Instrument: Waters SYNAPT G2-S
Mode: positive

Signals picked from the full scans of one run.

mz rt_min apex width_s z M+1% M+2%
181.9333 22.30 4.5e2 64 - - -
441.7905 22.30 3.0e2 80 - - -
362.8196 22.30 2.9e2 84 - - -
399.8377 22.30 2.8e2 28 - - -
385.8470 22.38 9.2e2 48 - - -
337.8615 22.38 6.2e2 92 - - -
389.8119 22.38 5.4e2 44 - - -
355.8052 22.38 3.9e2 64 - - -
352.8286 22.38 3.8e2 123 - - -
376.8582 22.38 3.7e2 31 - - -
280.8705 22.38 3.6e2 25 - - -
437.8237 22.38 3.5e2 33 - - -
324.8425 22.38 3.1e2 40 - - -
299.8348 22.38 3.0e2 48 - - -
350.8582 22.38 2.4e2 52 - - -
376.8115 22.38 2.3e2 16 - - -
394.8538 22.38 1.9e2 25 - - -
214.9198 22.44 7.5e2 28 - - -
554.2486 22.44 4.4e2 61 2 65 -
385.8025 22.44 4.4e2 51 - - -
340.8446 22.44 3.9e2 76 - - -
408.7853 22.44 3.8e2 36 - - -
464.7762 22.44 3.7e2 112 - - -
380.8211 22.44 3.7e2 95 - - -
232.8897 22.44 3.4e2 92 - - -
363.8574 22.44 3.3e2 33 - - -
418.7707 22.44 3.2e2 156 - - -
387.8022 22.44 3.1e2 48 - - -
411.7995 22.44 3.0e2 84 - - -
264.8987 22.44 2.5e2 36 - - -
315.8502 22.44 2.1e2 28 - - -
467.7954 22.52 3.1e2 40 - - -
363.8686 22.52 2.8e2 20 - - -
269.8745 22.57 6.6e2 104 - - -
297.8719 22.57 5.1e2 64 - - -
408.8232 22.57 4.0e2 33 - - -
309.9384 22.57 3.7e2 49 - - -
403.8010 22.57 3.6e2 36 - - -
317.8172 22.57 3.4e2 64 - - -
375.8094 22.57 2.5e2 44 - - -
439.8169 22.57 2.1e2 56 - - -
309.8631 22.63 1.1e3 20 - - -
369.8375 22.63 7.6e2 20 - - -
379.8267 22.63 6.6e2 52 - - -
286.9193 22.63 4.9e2 107 - - -
156.8901 22.63 4.7e2 36 - - -
235.8741 22.63 4.1e2 59 - - -
173.8698 22.63 3.7e2 67 - - -
412.7642 22.63 3.7e2 20 - - -
364.8178 22.63 3.6e2 31 - - -
246.8596 22.63 3.5e2 59 - - -
332.9467 22.63 3.3e2 56 - - -
217.8937 22.63 3.1e2 36 - - -
228.9320 22.63 3.0e2 28 - - -
434.7760 22.63 2.6e2 52 - - -
337.8306 22.63 2.5e2 25 - - -
475.7736 22.63 2.4e2 28 - - -
373.8100 22.63 2.3e2 28 - - -
431.8526 22.63 2.1e2 15 - - -
576.2347 22.71 5.1e2 112 - - -
297.8380 22.71 4.5e2 124 - - -
442.7928 22.71 4.3e2 44 - - -
397.8268 22.71 4.0e2 44 - - -
395.7914 22.71 3.6e2 41 - - -
332.8447 22.71 3.3e2 49 - - -
394.7919 22.71 3.1e2 36 - - -
413.7937 22.71 2.7e2 40 - - -
490.8417 22.71 2.3e2 25 - - -
303.8389 22.71 1.8e2 41 - - -
308.8692 22.77 8.4e2 92 - - -
149.9068 22.77 7.6e2 89 - - -
314.8744 22.77 5.6e2 52 - - -
379.7894 22.77 3.9e2 20 - - -
371.8351 22.77 3.7e2 16 - - -
208.9144 22.77 3.2e2 20 - - -
336.8563 22.77 3.0e2 40 - - -
236.9069 22.77 2.7e2 25 - - -
290.8563 22.85 6.8e2 68 - - -
331.8460 22.85 6.3e2 28 - - -
470.7988 22.85 4.0e2 36 - - -
400.7991 22.85 3.7e2 44 - - -
469.7574 22.85 3.6e2 25 - - -
373.8197 22.85 3.3e2 31 - - -
422.8535 22.85 3.2e2 59 - - -
367.8022 22.85 3.1e2 25 - - -
296.8697 22.85 2.9e2 72 - - -
507.7733 22.85 2.1e2 16 - - -
241.8878 22.90 5.8e2 40 - - -
370.8355 22.90 5.0e2 64 - - -
397.7971 22.90 4.3e2 67 - - -
376.8510 22.90 3.3e2 115 - - -
327.8476 22.90 3.0e2 48 - - -
306.8923 22.90 2.7e2 48 - - -
602.7340 22.90 2.6e2 71 - - -
288.8493 22.90 1.9e2 40 - - -
334.8194 22.98 6.3e2 84 - - -
318.8617 22.98 4.5e2 51 - - -
381.8232 22.98 3.8e2 40 - - -
324.8909 22.98 3.8e2 41 - - -
484.7608 22.98 3.5e2 20 - - -
386.8060 22.98 2.9e2 41 - - -
434.7438 22.98 2.4e2 36 - - -
246.8881 23.04 6.1e2 56 - - -
226.9029 23.04 5.5e2 44 - - -
332.8513 23.04 5.0e2 49 - - -
424.8951 23.04 4.2e2 120 - - -
158.9643 23.10 1.0e3 120 - - -
255.8782 23.10 6.1e2 33 - - -
242.8824 23.10 6.1e2 61 - - -
462.2700 23.10 3.7e2 51 - - -
200.9259 23.10 3.6e2 87 - - -
321.8777 23.10 3.2e2 28 - - -
366.8172 23.10 3.1e2 35 - - -
237.8709 23.10 2.6e2 20 - - -
478.7482 23.10 2.4e2 28 - - -
384.8026 23.10 2.3e2 20 - - -
266.8826 23.10 2.0e2 31 - - -
295.8676 23.18 6.3e2 68 - - -
297.8331 23.18 6.1e2 56 - - -
251.9020 23.18 5.9e2 100 - - -
391.8103 23.18 5.3e2 56 - - -
402.8136 23.18 4.5e2 40 - - -
447.8125 23.18 3.3e2 23 - - -
314.8485 23.18 3.1e2 33 - - -
252.8745 23.18 2.8e2 44 - - -
399.8319 23.18 2.5e2 28 - - -
357.8144 23.18 2.5e2 28 - - -
217.8616 23.23 6.7e2 44 - - -
269.8782 23.23 5.0e2 56 - - -
247.8851 23.23 4.9e2 44 - - -
319.8566 23.23 4.1e2 96 - - -
309.9341 23.23 3.5e2 20 - - -
136.9305 23.23 3.3e2 36 - - -
264.9013 23.23 3.0e2 28 - - -
427.7924 23.23 3.0e2 99 - - -
453.7811 23.23 3.0e2 36 - - -
296.8334 23.23 2.8e2 41 - - -
309.8551 23.31 6.4e2 59 - - -
331.8437 23.31 5.5e2 36 - - -
296.9025 23.31 5.4e2 112 - - -
400.8045 23.31 4.1e2 89 - - -
387.8422 23.31 4.0e2 72 - - -
356.8046 23.31 3.4e2 53 - - -
401.8122 23.31 3.3e2 56 - - -
252.9032 23.31 3.1e2 53 - - -
409.7847 23.31 3.0e2 31 - - -
318.8669 23.31 2.8e2 44 - - -
456.7644 23.31 2.8e2 25 - - -
394.8218 23.31 2.6e2 28 - - -
376.8596 23.31 2.5e2 33 - - -
409.8216 23.37 4.8e2 43 - - -
166.9338 23.37 4.3e2 40 - - -
286.8814 23.37 4.3e2 220 - - -
341.8326 23.37 3.7e2 41 - - -
273.8903 23.37 3.6e2 28 - - -
453.7944 23.37 3.2e2 31 - - -
216.9412 23.37 2.9e2 28 - - -
403.8047 23.37 2.7e2 81 - - -
345.8532 23.45 7.1e2 44 - - -
395.7968 23.45 4.4e2 72 - - -
412.7621 23.45 4.4e2 81 - - -
323.8303 23.45 4.2e2 199 - - -
370.8269 23.45 3.7e2 36 - - -
492.7760 23.45 3.6e2 112 - - -
468.7578 23.45 3.3e2 41 - - -
430.9161 23.45 2.4e2 51 - - -
425.8308 23.45 2.4e2 40 - - -
245.8945 23.51 8.9e2 72 - - -
312.8399 23.51 4.2e2 76 - - -
341.8403 23.51 4.2e2 44 - - -
425.8014 23.51 3.9e2 23 - - -
305.8709 23.51 3.8e2 36 - - -
364.8196 23.51 3.6e2 61 - - -
441.7920 23.51 3.0e2 59 - - -
248.8902 23.51 3.0e2 25 - - -
375.8093 23.51 2.7e2 49 - - -
424.7900 23.56 5.5e2 148 - - -
278.8965 23.56 4.8e2 53 - - -
230.8848 23.56 4.4e2 40 - - -
470.7924 23.56 4.2e2 107 - - -
290.8659 23.56 3.7e2 36 - - -
191.9173 23.56 3.5e2 61 - - -
289.8632 23.56 3.2e2 61 - - -
359.8333 23.56 3.0e2 48 - - -
475.8126 23.56 2.9e2 25 - - -
554.2495 23.56 2.9e2 51 - - -
116.9321 23.56 2.5e2 28 - - -
307.0828 23.56 2.2e2 36 - - -
218.9290 23.64 1.4e3 33 - - -
308.8721 23.64 9.2e2 56 - - -
241.8887 23.64 4.7e2 48 - - -
247.8957 23.64 4.2e2 36 - - -
457.7660 23.64 3.7e2 76 - - -
434.7785 23.64 3.4e2 79 - - -
228.8944 23.64 2.6e2 28 - - -
529.7570 23.64 2.6e2 25 - - -
349.8477 23.64 2.6e2 28 - - -
244.9066 23.64 2.5e2 31 - - -
367.7995 23.64 2.2e2 43 - - -
270.9092 23.70 7.9e2 25 - - -
246.8923 23.70 5.3e2 43 - - -
246.8631 23.70 4.8e2 61 - - -
319.8474 23.70 4.4e2 56 - - -
311.8385 23.70 4.0e2 41 - - -
297.8741 23.70 4.0e2 56 - - -
280.9082 23.70 4.0e2 44 - - -
192.9289 23.70 3.9e2 36 - - -
347.8420 23.70 3.9e2 28 - - -
251.9059 23.70 3.7e2 44 - - -
317.8189 23.70 3.5e2 36 - - -
337.8649 23.70 3.3e2 40 - - -
319.8619 23.70 3.2e2 40 - - -
474.7706 23.70 3.0e2 72 - - -
263.8862 23.70 2.6e2 44 - - -
350.8222 23.70 2.6e2 76 - - -
195.8879 23.70 2.5e2 44 - - -
349.8224 23.70 2.4e2 28 - - -
295.8357 23.78 8.4e2 127 - - -
267.8695 23.78 5.3e2 69 - - -
391.8137 23.78 5.2e2 28 - - -
302.8878 23.78 4.5e2 72 - - -
477.7792 23.78 3.8e2 33 - - -
407.7845 23.78 3.6e2 132 - - -
355.8020 23.78 3.6e2 68 - - -
266.9153 23.78 3.4e2 69 - - -
553.7459 23.78 3.1e2 40 - - -
303.8426 23.78 2.3e2 40 - - -
230.9290 23.78 1.9e2 28 - - -
439.7914 23.84 6.0e2 136 - - -
477.7718 23.84 3.5e2 44 - - -
319.8183 23.84 3.5e2 77 - - -
191.9156 23.84 3.3e2 23 - - -
509.7494 23.84 2.5e2 28 - - -
470.7998 23.91 7.3e2 25 - - -
305.8582 23.91 3.8e2 36 - - -
320.8584 23.91 3.2e2 51 - - -
340.8108 23.91 3.1e2 28 - - -
417.7810 23.91 3.0e2 59 - - -
380.8170 23.91 2.8e2 36 - - -
186.9015 23.97 4.6e2 44 - - -
393.8228 23.97 4.4e2 81 - - -
254.8967 23.97 3.4e2 33 - - -
248.8897 23.97 3.4e2 20 - - -
341.8281 23.97 3.3e2 35 - - -
294.8387 23.97 2.6e2 31 - - -
434.7448 23.97 2.6e2 20 - - -
408.8277 23.97 2.6e2 53 - - -
131.9509 23.97 2.0e2 31 - - -
247.8927 24.03 4.9e2 20 - - -
193.9309 24.03 4.6e2 92 - - -
418.7721 24.03 4.5e2 40 - - -
270.9037 24.03 3.6e2 49 - - -
219.8613 24.03 3.1e2 53 - - -
413.7953 24.03 2.9e2 23 - - -
389.7802 24.03 2.2e2 44 - - -
349.8144 24.03 2.1e2 36 - - -
283.8852 24.03 2.1e2 33 - - -
241.8832 24.11 7.7e2 96 - - -
282.9055 24.11 6.4e2 168 - - -
302.0788 24.11 4.0e2 81 - - -
217.8946 24.11 3.3e2 36 - - -
394.8232 24.11 1.9e2 20 - - -
262.8635 24.17 9.3e2 51 - - -
270.9145 24.17 4.1e2 48 - - -
179.9117 24.17 4.1e2 40 - - -
196.8985 24.17 3.6e2 28 - - -
246.8881 24.17 3.3e2 25 - - -
252.8711 24.17 2.6e2 21 - - -
303.8487 24.17 2.5e2 31 - - -
342.8392 24.17 2.4e2 43 - - -
357.8393 24.25 6.4e2 16 - - -
269.8779 24.25 5.2e2 28 - - -
315.8792 24.25 3.2e2 36 - - -
475.8082 24.25 3.0e2 23 - - -
467.7901 24.25 3.0e2 43 - - -
202.9300 24.30 4.3e2 44 - - -
397.7970 24.30 4.2e2 33 - - -
323.8322 24.30 4.0e2 35 - - -
391.8091 24.30 3.8e2 16 - - -
295.8317 24.30 3.8e2 23 - - -
203.0524 24.30 3.1e2 28 - - -
380.8232 24.38 3.5e2 68 - - -
461.7685 24.38 3.0e2 35 - - -
278.8919 24.38 2.7e2 33 - - -
334.8237 24.44 5.1e2 51 - - -
382.8293 24.44 2.3e2 36 - - -
196.9123 24.50 5.2e2 31 - - -
200.9239 24.50 3.6e2 36 - - -
408.7859 24.50 3.1e2 61 - - -
347.8129 24.58 6.2e2 56 - - -
320.8634 24.58 3.8e2 31 - - -
552.7506 24.58 3.4e2 44 - - -
427.7938 24.58 3.2e2 31 - - -
302.8182 24.71 2.5e2 23 - - -
